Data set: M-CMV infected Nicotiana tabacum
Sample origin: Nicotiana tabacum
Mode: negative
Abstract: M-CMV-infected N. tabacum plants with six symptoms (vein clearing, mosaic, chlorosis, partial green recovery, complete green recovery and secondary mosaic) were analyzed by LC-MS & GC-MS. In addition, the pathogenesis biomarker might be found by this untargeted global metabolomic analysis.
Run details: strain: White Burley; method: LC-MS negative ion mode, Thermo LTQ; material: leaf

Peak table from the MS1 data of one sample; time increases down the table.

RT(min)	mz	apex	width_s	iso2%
5.76	580.2	7.5e3	2	20
5.77	283.4	1.5e6	2	2
5.77	567.2	5.3e4	2	-
5.77	629.3	1.2e4	4	-
5.77	157.2	7.5e3	6	-
5.77	731.7	6.5e3	14	-
5.77	352.5	1.4e4	2	-
5.77	835.8	6.9e3	13	-
5.77	641.6	6.0e3	3	-
5.78	751.6	2.0e4	13	-
5.78	721.7	1.5e4	10	-
5.78	845.7	7.0e3	7	-
5.78	395.5	6.4e3	5	-
5.79	843.7	2.3e4	6	-
5.79	789.7	1.7e4	31	-
5.79	667.3	1.4e4	4	-
5.80	185.1	2.1e4	139	-
5.80	404.5	1.2e4	34	-
5.80	351.3	8.3e3	2	-
5.80	671.7	6.0e3	8	-
5.80	475.6	5.9e3	12	-
5.80	910.4	5.5e3	6	-
5.80	723.7	5.3e3	5	-
5.80	112.0	6.1e4	280	-
5.80	646.8	2.9e4	32	-
5.80	717.7	2.4e4	47	-
5.80	184.1	2.1e4	140	-
5.80	309.4	1.7e4	2	-
5.80	517.6	1.7e4	34	-
5.80	395.1	1.4e4	3	-
5.80	350.6	1.2e4	2	-
5.80	277.4	1.1e4	3	-
5.80	515.4	1.1e4	2	-
5.80	679.5	8.1e3	2	-
5.80	373.5	8.1e3	10	-
5.81	301.0	1.7e4	3	-
5.81	560.7	1.5e4	20	-
5.81	790.7	9.6e3	39	-
5.82	345.5	4.1e5	50	-
5.82	445.5	8.2e4	50	-
5.82	659.6	6.1e4	2	24
5.82	227.3	3.2e4	2	-
5.82	90.9	2.4e4	5	-
5.82	301.2	1.5e4	4	-
5.82	761.8	1.1e4	47	-
5.82	750.8	9.7e3	5	-
5.83	135.1	1.7e4	5	-
5.83	459.6	1.2e4	27	-
5.83	779.7	8.3e3	5	-
5.83	429.1	2.6e4	4	-
5.83	712.6	1.4e4	8	-
5.84	759.7	3.4e4	49	-
5.84	559.7	3.0e4	21	-
5.84	311.5	2.7e4	4	-
5.84	749.6	8.0e3	9	-
5.84	561.7	7.0e3	34	-
5.84	417.5	6.8e3	15	-
5.85	346.5	1.1e5	50	-
5.85	401.1	2.3e4	4	-
5.85	385.1	1.7e4	5	-
5.85	599.4	1.5e4	3	-
5.85	400.5	6.3e3	5	-
5.85	357.3	1.7e4	4	-
5.85	718.7	1.6e4	46	-
5.85	695.6	1.2e4	7	20
5.85	297.4	8.3e3	3	24
5.85	518.6	7.6e3	30	-
5.85	807.7	6.3e3	8	-
5.87	403.5	3.6e4	45	-
5.87	679.6	7.6e3	2	-
5.88	745.3	3.6e5	5	11
5.88	680.8	1.6e4	13	-
5.88	762.8	6.4e3	14	-
5.88	485.3	5.5e3	6	-
5.88	831.1	5.2e3	6	-
5.88	788.7	5.2e3	6	-
5.89	513.4	3.3e4	6	-
5.89	969.5	7.6e3	4	-
5.90	743.6	3.6e4	5	-
5.90	719.7	2.4e4	8	-
5.90	665.6	5.2e3	6	-
5.92	480.5	1.1e5	2	8
5.92	570.2	9.6e3	2	-
5.92	541.6	8.6e3	2	-
5.93	396.9	1.7e4	3	-
5.93	279.4	1.6e4	3	-
5.93	353.1	1.2e4	2	-
5.93	777.6	9.4e3	13	-
5.93	542.3	8.1e3	2	-
5.95	527.5	1.2e4	2	-
5.95	528.6	7.0e3	2	-
5.97	599.4	1.8e5	2	9
5.97	693.6	2.5e4	4	-
5.97	581.6	6.8e3	2	-
5.98	741.6	9.2e4	4	-
5.98	405.5	7.2e3	25	-
6.01	793.7	1.5e5	7	17
6.01	279.4	1.8e4	2	-
6.01	353.0	1.5e4	2	-
6.01	955.5	1.3e4	4	-
